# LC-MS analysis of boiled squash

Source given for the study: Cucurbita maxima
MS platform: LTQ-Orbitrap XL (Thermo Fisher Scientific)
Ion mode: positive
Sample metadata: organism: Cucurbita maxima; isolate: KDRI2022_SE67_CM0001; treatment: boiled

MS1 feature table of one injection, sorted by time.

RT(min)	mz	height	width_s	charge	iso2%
55.56	926.268	6.0e5	35	-	-
55.64	931.224	1.6e6	44	-	-
55.74	593.276	4.4e6	13	1	7
55.86	589.244	8.1e5	14	1	-
55.89	685.436	1.3e6	45	1	10
55.89	144.982	9.6e5	8	-	-
55.94	628.195	1.0e6	14	1	27
55.97	633.150	8.9e5	14	1	27
56.04	146.980	5.5e5	55	-	-
56.07	144.982	1.0e6	12	-	-
56.30	623.407	3.6e6	29	1	9
56.30	583.415	1.4e6	24	1	9
56.45	610.184	5.6e5	42	-	-
56.48	144.982	1.2e6	26	-	-
56.50	271.188	1.1e6	238	-	-
56.79	963.602	4.3e6	14	1	18
56.84	144.982	6.2e6	9	1	45
56.84	1283.676	1.7e6	5	1	25
56.84	814.988	1.1e6	5	1	105
56.84	226.951	9.0e5	6	-	-
56.84	125.986	8.9e5	8	-	-
56.84	818.982	6.0e5	5	1	23
56.84	158.964	5.7e5	6	-	-
56.87	184.986	1.3e6	7	-	-
56.87	112.018	7.2e5	7	-	-
56.87	167.013	7.1e5	7	-	-
56.87	569.298	5.9e5	5	2	-
